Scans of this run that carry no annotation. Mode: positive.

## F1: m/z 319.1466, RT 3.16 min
131.0598:100 132.0644:13 185.1070:10 317.1785:9 319.1498:8 145.0766:7 104.0470:5 119.0587:5 133.0728:5 201.1019:5 301.1541:5 283.1764:4 189.1045:4 159.0912:4 299.1757:4 181.0536:4 187.1178:4 146.0842:3 190.1041:3 173.1029:3 241.1318:3 285.1931:3

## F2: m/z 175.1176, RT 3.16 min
132.0679:100 131.0599:35 145.0771:21 157.0759:18 133.0708:15 173.1095:14 158.0824:11 119.0612:9 159.0884:8 129.0461:8 118.0548:6 104.0484:5 98.9730:5 146.0800:5 132.1018:4 134.0757:4 143.0584:4 160.0995:4 113.1470:4 171.0947:4 123.0140:3 169.0731:3

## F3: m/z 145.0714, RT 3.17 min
132.0673:100 131.0596:52 119.0612:25 103.0555:15 118.0582:14 129.0382:12 143.0822:12 124.9938:11 119.0217:11 143.0608:11 120.0566:11 117.9048:11 115.0013:10 120.0414:10 93.0492:9 91.0421:8 145.0702:8 137.0341:8 121.0304:8 132.1239:5

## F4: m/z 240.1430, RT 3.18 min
132.0675:100 209.0720:29 145.0751:23 181.0767:22 131.0588:16 133.0719:16 98.9731:7 135.0785:4 210.0742:4 182.0815:4 146.0811:4 158.0803:3 185.1046:3 171.0900:3 180.0696:3 119.0578:2 157.0771:2 197.1070:2 215.0603:2 225.1410:2 199.1232:2

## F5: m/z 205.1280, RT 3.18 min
132.0678:100 187.1228:86 131.0604:50 133.0703:21 157.0738:20 145.0749:18 158.0835:17 188.1275:9 171.0946:8 104.0481:7 145.0105:6 119.0598:6 173.1089:5 185.1091:5 159.0895:5 116.0507:5 148.0605:5 147.0845:5 172.1015:5 146.0788:5 126.0386:4 98.9524:4

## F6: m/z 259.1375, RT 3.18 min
132.0672:100 257.1653:96 213.1384:81 241.1348:66 199.1233:63 145.0760:60 131.0601:56 133.0742:32 171.0898:29 172.1001:18 183.0925:18 184.0991:17 214.1424:17 146.0831:16 169.0789:16 157.0753:15 215.1548:14 109.0639:13 242.1369:10 119.0601:9 223.1297:9 170.0831:9

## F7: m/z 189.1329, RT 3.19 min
132.0686:100 133.0744:30 145.0756:29 131.0609:28 159.0904:13 119.0571:12 169.0742:8 170.0816:6 146.0821:6 171.0976:5 187.1210:4 173.1054:4 102.9949:4 183.0895:4 142.9489:3 168.0693:3 141.0437:3 156.0652:3 154.9998:3 116.9371:3 55.9615:3 147.0267:3

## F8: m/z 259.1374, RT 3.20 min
132.0680:100 145.0762:71 213.1394:58 241.1340:48 131.0600:38 257.1659:26 133.0748:23 199.1241:19 171.0909:11 172.0985:11 157.0753:8 183.0913:8 146.0808:8 242.1359:8 223.1230:8 214.1416:8 109.0629:7 169.0766:6 170.0834:6 243.1491:5 239.1198:5 184.0992:5

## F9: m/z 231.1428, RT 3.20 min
119.0594:100 213.1392:56 113.0949:19 183.0941:17 173.0706:15 171.0925:15 198.1140:13 214.1429:11 131.0599:9 145.0762:9 162.0805:9 170.0850:9 156.0708:7 132.0673:7 157.0773:6 95.0836:6 120.0635:6 173.1100:5 197.1102:5 158.0838:4 215.1511:4 191.0767:4

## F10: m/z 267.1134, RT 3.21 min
132.0661:100 249.1365:65 250.1427:40 133.0694:38 131.0601:30 171.0945:19 151.0028:18 223.1102:15 145.0785:14 139.0059:13 200.0975:13 132.9914:12 203.1106:12 195.0957:12 209.0121:12 251.1503:12 116.0459:11 123.0734:11 211.0712:11 250.0607:11 123.0405:11 241.1205:11

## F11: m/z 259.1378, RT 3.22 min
132.0683:100 257.1665:95 131.0604:66 145.0761:34 199.1235:28 241.1710:21 187.1236:16 133.0739:15 213.1390:15 241.1343:12 171.0912:11 172.0988:7 185.1078:6 170.0834:6 183.0918:6 146.0817:6 186.1151:5 239.1550:4 215.1553:4 200.1272:4 169.0766:4 173.1062:4

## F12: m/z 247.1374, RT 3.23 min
245.1658:100 187.1225:94 132.0680:82 215.1175:69 145.0765:57 131.0598:52 133.0737:46 161.0706:43 227.1543:42 229.1718:26 216.1227:24 159.0909:22 173.1088:19 158.0855:16 197.1083:13 146.0814:12 188.1227:12 199.1263:11 228.1581:11 119.0580:10 230.1603:10 171.0936:10

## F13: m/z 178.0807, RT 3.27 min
136.0747:100 135.0661:38 133.0703:31 94.0654:30 132.0659:26 176.1242:26 145.0742:24 120.0427:22 131.0571:19 69.0772:15 93.0588:15 156.0640:14 106.0144:13 107.0545:13 103.0555:13 98.9793:12 108.0775:12 121.0698:12 150.0870:12 160.0804:12 137.0887:11 159.0619:11

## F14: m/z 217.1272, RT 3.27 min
145.0766:100 163.0864:71 132.9582:67 98.9726:35 132.0712:23 131.9547:19 114.9483:18 142.9522:18 159.0942:17 173.1055:17 169.0764:16 146.0796:15 150.9664:15 155.9721:15 119.0590:15 131.0606:14 173.9601:13 201.1447:13 171.0837:13 89.9391:11 118.0689:11 199.1172:11

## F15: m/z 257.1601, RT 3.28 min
132.0683:100 131.0608:90 187.1242:47 199.1241:30 145.0762:21 133.0736:18 171.0915:12 159.0920:10 185.1080:7 215.1556:7 239.1543:7 172.0991:6 170.0839:6 183.0931:6 169.0767:5 188.1264:5 146.0822:5 200.1271:5 104.0476:4 186.1143:4 119.0600:4 184.0987:4

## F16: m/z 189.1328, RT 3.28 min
145.0745:100 132.0666:68 131.0597:49 119.0588:24 160.0969:19 147.0550:18 183.0937:18 133.0751:17 159.0915:16 146.0827:16 156.0686:14 170.0863:12 168.0681:12 151.1398:12 153.1315:11 173.1101:11 57.9487:11 98.9762:11 120.0765:10 157.0798:10 105.0658:10 150.0880:10

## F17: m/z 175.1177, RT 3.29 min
132.0675:100 131.0601:36 157.0748:23 145.0770:20 158.0843:17 173.1064:17 136.0765:14 159.0875:14 156.0654:13 98.9745:13 133.0730:11 119.0583:9 93.0673:8 146.0812:8 134.0740:5 104.0489:5 152.0654:5 92.0524:4 128.0403:4 135.9259:4 118.0494:4 145.8764:4

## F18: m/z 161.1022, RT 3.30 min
145.0755:100 146.0810:48 131.0601:37 132.0661:26 119.0599:18 133.0695:17 159.0889:10 146.1059:10 139.0340:7 117.0791:7 92.0471:6 99.8526:6 112.9915:6 143.1582:6 118.0581:6 137.0224:6 157.0244:6 46.9794:6 98.9733:6 107.8935:6 115.0524:6 133.0913:6

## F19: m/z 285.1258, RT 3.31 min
133.0768:100 269.1671:97 159.0505:53 131.0593:52 107.0832:51 201.1042:43 221.0735:43 172.9798:38 199.1241:38 145.0680:37 268.1436:37 119.0586:37 187.1167:37 171.0914:35 211.1160:35 162.1034:34 227.1554:34 196.1064:33 183.0905:32 93.0683:32 170.1563:32 209.0725:32

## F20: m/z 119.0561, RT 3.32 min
119.0594:100 92.0472:20

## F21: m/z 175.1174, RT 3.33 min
132.0682:100 157.0759:40 131.0594:39 145.0763:36 156.0686:34 119.0598:30 158.0845:30 133.0706:23 142.0543:15 173.1086:15 146.0825:12 159.0856:11 129.0458:10 160.0932:8 130.0654:8 171.0935:8 120.0599:7 148.0654:7 55.9556:7 53.9623:5 140.0502:5 140.9587:5

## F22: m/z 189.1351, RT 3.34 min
132.0688:100 131.0606:24 145.0765:18 133.0719:10 119.0603:6 146.0824:4

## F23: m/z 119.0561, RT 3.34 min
119.0592:100 92.0480:20 96.9351:10 91.0496:9 73.0076:8

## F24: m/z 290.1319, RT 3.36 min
145.0760:100 131.0581:99 189.1017:99 119.0603:70 213.1402:59 271.1784:59 159.0916:56 132.0650:54 273.1126:48 133.0734:40 255.1780:40 214.1427:34 171.0923:31 146.0716:30 147.0528:30 231.1550:30 194.1186:29 186.1123:28 167.1038:27 184.1041:26 186.9353:25 190.1044:25

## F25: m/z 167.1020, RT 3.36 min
132.0674:100 131.0605:77 145.0777:39 133.0712:19 157.0816:13 109.0254:12 124.9907:12 151.0343:11 104.0475:10 149.0953:10 146.0766:9 133.1328:7 131.1051:7 115.0524:6 123.0838:6 67.0004:6 127.9817:6 144.0757:6 109.0636:6 134.0704:6 136.0795:6 109.1011:6

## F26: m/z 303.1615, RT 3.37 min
119.0595:100 167.1064:18 109.0635:18 145.0759:9 285.1616:8 123.0796:7 120.0630:7 149.0959:7 107.0854:6 121.1004:5 245.1671:5 125.0957:5 285.1940:4 146.0845:4 131.0846:4 170.0047:4 131.0602:3 161.0729:3 267.1513:3 133.0741:3 243.1849:3 286.1987:3

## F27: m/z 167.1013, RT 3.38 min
132.0676:100 131.0601:52 145.0764:36 133.0700:16 104.0499:13 105.0535:8 159.0893:8 136.0510:7 137.0526:7 112.0307:6 120.0347:6 140.9964:6 55.0739:6 152.0506:6 92.0466:6 93.0750:6 107.0585:6 109.1073:6 146.0757:6 107.0791:6 119.0551:6 123.0448:6

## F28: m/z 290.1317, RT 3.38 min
273.1151:100 147.0539:57 145.0762:47 132.0659:38 271.1815:37 131.0616:30 119.0621:23 146.0805:21 270.1661:18 155.0583:17 274.1217:16 175.0865:15 157.0766:13 215.1645:12 133.0745:12 173.0706:12 214.1405:12 255.1798:12 288.1814:11 227.1608:11 98.9722:11 158.0840:11

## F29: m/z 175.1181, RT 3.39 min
132.0676:100 145.0748:36 131.0605:33 159.0885:20 156.0696:19 173.1087:17 158.0813:16 157.0749:11 146.0782:10 133.0700:9 172.0942:7 143.0844:6 159.1195:6 147.0965:6 169.0689:5 143.0606:5 119.0583:5 92.0485:5 168.0693:5 142.0610:5 126.9634:5 128.0604:5

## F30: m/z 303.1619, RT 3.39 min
119.0591:100 167.1071:30 159.0565:17 283.1460:14 109.0642:13 107.0845:13 149.0951:12 146.0821:12 123.0791:11 120.0663:11 285.1599:11 131.0857:10 121.0968:10 132.0647:8 145.0777:8 245.1651:8 170.0038:7 139.1106:7 187.0845:7 131.0579:6 201.0960:6 223.1219:6

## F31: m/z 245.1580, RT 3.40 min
229.1713:100 132.0677:80 145.0761:49 131.0596:24 201.1390:21 227.1553:20 229.1344:15 173.1052:13 159.0930:10 230.1742:9 133.0775:8 146.0811:6 119.0577:6 243.1502:5 158.0813:5 171.0893:5 187.1223:5 202.1436:5 185.1088:4 109.0970:4 187.0852:4 157.0778:4

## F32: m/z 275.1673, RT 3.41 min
257.1642:100 273.1603:29 145.0744:28 133.0759:26 132.0685:26 258.1672:25 255.1493:19 131.0600:18 119.0587:14 227.1527:14 159.0919:14 185.1066:14 191.9742:12 132.9575:12 155.0700:11 156.0688:11 114.9441:11 237.1361:11 139.1089:10 187.0894:10 173.0746:10 147.0556:10

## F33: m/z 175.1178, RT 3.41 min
132.0675:100 175.1216:66 131.0589:53 173.1063:35 158.0827:31 133.0720:24 145.0760:20 159.0887:16 98.9722:13 157.0764:8 148.0653:8 130.0523:8 173.1299:8 164.0817:6 128.0570:6 99.0098:5 119.0606:5 142.0757:5 92.0485:5 96.0774:5 110.9786:5 135.0878:5

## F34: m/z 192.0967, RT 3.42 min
150.0912:100 134.0596:86 149.0835:56 108.0792:42 107.0714:30 106.0639:23 151.0943:15 174.0923:12 135.0629:7 148.0755:6 109.0821:4 131.0713:4 132.0734:3 181.0766:3 133.0752:3 122.0962:3 122.0593:3 164.0697:3 117.0568:2 150.9720:2 190.1432:2 190.0895:2

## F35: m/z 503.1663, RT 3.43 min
171.0898:100 172.0983:61 311.0920:39 315.0865:37 173.1066:36 485.1739:32 313.0727:21 467.1654:20 349.1089:19 486.1744:18 157.0768:18 131.0583:17 132.0675:17 175.0907:15 316.0876:15 257.1713:15 312.1030:14 337.1079:14 325.1053:13 338.1100:13 468.1485:13 133.0752:12

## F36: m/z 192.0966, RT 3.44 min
150.0911:100 134.0600:68 149.0833:61 108.0807:59 107.0719:35 106.0638:20 174.0897:15 135.0622:14 132.0794:12 148.0770:8 151.0959:7 95.0840:7 190.1383:7 132.9547:7 133.0772:7 114.9457:5 173.1054:5 105.0706:5 122.0963:4 109.0845:4 181.0731:4 117.0582:4

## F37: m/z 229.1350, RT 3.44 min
131.0582:100 119.0870:93 133.0724:86 145.0747:81 186.0717:79 151.1116:76 183.0972:76 185.0684:62 201.1031:61 169.0821:58 132.0633:58 171.0877:45 113.0412:41 119.0610:39 96.0970:38 105.0708:38 159.0892:37 197.0655:37 170.0966:37 123.1169:36 211.1204:36 109.0658:35

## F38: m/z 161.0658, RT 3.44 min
145.0757:100 119.0598:84 131.0598:56 146.0845:52 132.0661:24 144.0672:12 104.0485:11 143.0610:11 120.0607:11 96.0845:9 157.0991:8 56.0776:8 60.0845:8 61.9111:7 139.0094:7 93.0472:7 142.0610:7 115.0481:7 124.0550:7 102.8718:7 87.0005:6 147.0891:6

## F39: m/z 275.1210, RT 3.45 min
157.0773:100 229.1705:68 119.0599:43 131.0593:40 257.1650:37 145.0761:33 132.0679:27 146.0843:18 273.1624:17 185.1093:14 123.0832:14 147.0567:14 158.0797:11 191.9665:11 258.1615:11 173.9608:11 133.0746:11 255.1494:11 159.0937:10 187.1269:10 187.1003:10 173.0994:10

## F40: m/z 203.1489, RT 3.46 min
145.0761:100 146.0831:46 147.0870:5 131.0608:4 132.0667:3 133.0729:3 119.0610:3

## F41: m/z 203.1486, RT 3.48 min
131.0598:100 145.0755:77 146.0831:36 104.0484:11 147.0861:9 132.0661:8 119.0577:5 133.0734:3 187.1223:2 132.1136:2

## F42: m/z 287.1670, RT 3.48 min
269.1658:100 199.1243:35 183.0921:35 270.1688:32 137.0971:32 132.0670:20 201.1041:18 133.0744:17 131.0590:16 251.1563:12 159.0535:11 197.1056:10 189.1030:9 159.0883:9 171.0884:8 184.0977:7 187.0895:7 119.0570:7 158.0840:6 173.1109:6 134.0805:6 227.1128:6

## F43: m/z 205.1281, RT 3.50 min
131.0601:100 104.0484:17 132.0646:11 203.1553:6 145.0766:6 146.0826:6

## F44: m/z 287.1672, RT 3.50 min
269.1678:100 199.1232:33 131.0612:24 133.0754:22 183.0923:21 201.1031:19 132.0679:16 137.0934:16 270.1693:14 251.1546:13 146.0800:10 197.1097:9 198.1125:9 243.1481:8 119.0595:8 157.0775:8 113.0622:8 187.0907:8 271.1754:8 145.0763:7 159.0912:7 170.0871:7

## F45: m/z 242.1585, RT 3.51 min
132.0685:100 145.0758:62 227.1546:43 98.9754:39 131.0602:33 159.0944:29 175.1210:27 146.0819:22 133.0766:19 171.0914:17 123.0776:17 169.0771:14 198.1103:14 158.9989:11 185.1093:10 240.0878:10 158.1053:10 119.0627:9 225.1460:9 172.0996:9 158.0840:9 175.0822:8

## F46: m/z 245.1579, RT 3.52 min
132.0679:100 145.0755:80 229.1704:71 227.1556:43 131.0609:40 159.0901:28 119.0585:16 146.0820:16 183.0961:13 147.1164:12 133.0738:10 175.1235:10 157.0767:10 184.1020:9 169.0786:9 199.1237:8 243.1659:8 172.0976:8 173.1067:7 243.1529:6 151.1124:6 185.1091:6

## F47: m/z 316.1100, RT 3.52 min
183.0791:100 182.0717:64 184.0840:16 118.0515:9 155.0599:6 156.0669:4 119.0575:3 132.0694:3 145.0762:3 146.0814:3 199.1227:3 273.1119:3 239.1523:2 215.0615:2 131.0622:2 129.0434:2 161.0710:2

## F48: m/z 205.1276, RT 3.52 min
131.0598:100 203.1529:25 104.0462:23 145.0748:20 146.0841:20 132.0676:15 159.0930:7 198.1054:7 123.0779:6 186.1197:6 119.0454:6 174.1102:6 88.9517:6 108.0754:6 119.0628:6 158.0852:6 179.0370:6 98.9742:5 135.0800:5 135.0370:5 181.0489:5 105.0538:5

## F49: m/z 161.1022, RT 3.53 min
145.0758:100 146.0818:54 131.0585:24 132.0694:24 119.0607:15 147.0874:15 118.0554:10 112.9841:7 104.0450:6 92.0466:6 145.0154:6 78.1100:5 133.0845:5 146.0061:5 120.0260:5 105.0332:5 145.8715:5 102.9969:5 134.9723:5 144.0208:5 116.0593:4 91.0401:4

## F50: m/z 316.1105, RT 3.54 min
183.0795:100 182.0714:70 118.0523:11 184.0849:9 145.0739:5 299.1726:4 229.1349:3 98.9738:3 297.1922:3 271.0918:3 146.0851:3 166.0517:3 155.0572:2 197.1046:2 281.0839:2 197.0447:2 149.9614:2 217.1322:2 271.1513:2 132.0682:2 210.0666:2 173.0974:2

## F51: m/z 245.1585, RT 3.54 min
145.0767:100 227.1547:53 132.0679:50 229.1691:48 131.0599:26 159.0917:25 157.0782:20 146.0812:20 133.0751:17 171.0905:16 119.0585:14 158.0849:13 147.0891:12 173.1086:11 183.0913:11 172.1009:10 230.1777:10 185.1102:9 184.1029:9 146.0325:8 199.1300:8 132.0888:8

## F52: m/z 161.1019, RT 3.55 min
145.0756:100 146.0842:65 132.0669:37 131.0583:23 133.0728:14 119.0593:12 92.0447:10 156.0674:10 147.0890:9 100.0753:8 158.0877:8 139.0363:7 159.0819:7 123.0272:7 138.9693:7 91.0515:6 95.0801:6 147.0436:6 110.9745:6 142.9727:6 97.0566:6 104.9904:6

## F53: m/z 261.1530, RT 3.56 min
229.1347:100 132.0685:61 201.1401:51 131.0604:37 145.0761:24 230.1373:13 133.0743:9 202.1413:8 243.1861:7 159.0907:6 146.0831:6 172.0991:5 187.1248:4 259.1802:3 98.9740:3 119.0607:3 158.0836:3 171.0922:3 173.1069:2 241.1732:2

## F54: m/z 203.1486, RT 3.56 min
145.0756:100 146.0834:68 132.0664:59 131.0595:38 133.0727:14 169.0751:10 156.0653:10 147.0861:9 119.0582:9 107.0825:9 159.0895:9 109.1007:7 99.9735:6 151.0518:6 172.0840:6 101.9722:6 118.0477:6 119.0867:6 122.0213:6 159.9686:6 69.8811:5 117.0610:5

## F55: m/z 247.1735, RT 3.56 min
191.1191:100 173.1083:72 133.0754:59 132.0665:57 145.0760:53 231.1494:48 131.0594:34 158.0834:24 229.1716:23 157.0777:23 146.0834:22 245.1676:21 192.1196:21 159.0887:20 174.1086:19 119.0555:16 227.1529:15 171.0893:12 175.0863:11 185.1081:10 183.0952:9 155.0521:9

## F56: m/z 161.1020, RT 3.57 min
145.0757:100 132.0670:58 146.0818:52 119.0581:23 131.0590:15 133.0704:15 147.0854:10 138.9692:10 92.0476:7 113.0688:6 120.9976:6 104.0471:6 120.0583:6 111.9760:6 135.0093:6 147.0629:6 149.0325:6 146.0211:5 139.0082:5 134.0383:5 98.9720:5 140.0277:5

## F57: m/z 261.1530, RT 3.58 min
229.1343:100 132.0678:72 201.1387:52 145.0765:49 259.1813:45 131.0600:34 175.0861:23 146.0818:21 243.1850:18 133.0739:17 230.1379:12 119.0584:11 202.1419:10 98.9740:8 187.1218:8 159.0911:6 245.1668:5 241.1690:5 104.0458:5 244.1873:4 173.1096:4 147.0925:4

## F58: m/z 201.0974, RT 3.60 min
183.0923:100 186.0795:49 168.0686:39 98.9740:31 157.0732:21 184.0932:18 173.1090:18 185.0703:17 158.0812:17 145.0754:16 176.9861:16 123.0801:15 119.0606:13 143.0614:13 182.0811:13 159.0943:12 145.0105:12 147.0833:12 109.0918:11 122.0278:11 121.1024:11 122.1025:10

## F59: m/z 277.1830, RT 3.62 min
173.1071:100 174.1089:28 132.0660:17 229.1700:16 257.1664:13 158.0819:12 133.0746:12 275.1738:11 145.0757:10 131.0581:9 191.1131:9 159.0900:8 258.1685:8 171.0368:5 197.1064:5 257.2024:4 157.0770:4 259.1790:4 146.0804:4 173.9611:4 143.0576:4 119.0595:4

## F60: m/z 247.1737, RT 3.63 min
145.0760:100 146.0844:49 229.1686:49 159.0927:45 131.0603:26 147.0910:24 245.1659:20 227.1547:17 132.0691:14 183.0954:13 185.1073:11 173.1070:11 133.0720:10 171.0903:9 160.0937:9 148.0968:8 119.0609:8 175.0824:8 199.1227:8 191.1180:8 186.1169:8 229.0967:7

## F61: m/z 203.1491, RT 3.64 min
132.0682:100 133.0742:26 131.0600:20 145.0759:9 159.0912:5 134.0771:2

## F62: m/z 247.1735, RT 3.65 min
229.1709:100 145.0763:51 132.0672:35 131.0591:30 159.0917:18 230.1740:16 146.0839:15 171.0913:13 245.1651:12 173.0754:11 185.1034:10 145.0187:9 119.0595:8 158.0864:8 173.1079:7 184.0992:7 147.0884:7 160.0963:7 98.9723:7 201.1064:6 133.0749:6 175.0909:6

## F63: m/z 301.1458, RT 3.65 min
213.1406:100 145.0760:51 119.0596:40 159.0917:30 285.1939:25 243.1496:22 133.0736:21 131.0583:18 129.0480:18 165.0844:18 120.0605:17 203.1189:16 148.0580:16 151.1153:16 283.1812:16 185.1094:15 214.1443:15 273.2017:14 95.0834:13 215.0784:13 187.1211:12 281.1339:12

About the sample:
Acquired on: impact
Study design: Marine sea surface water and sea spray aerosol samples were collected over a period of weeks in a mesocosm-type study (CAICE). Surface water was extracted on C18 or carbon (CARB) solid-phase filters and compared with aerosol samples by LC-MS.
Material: sea spray aerosol
Extract: aerosol headspace collection
Method: injection 10 uL
Study: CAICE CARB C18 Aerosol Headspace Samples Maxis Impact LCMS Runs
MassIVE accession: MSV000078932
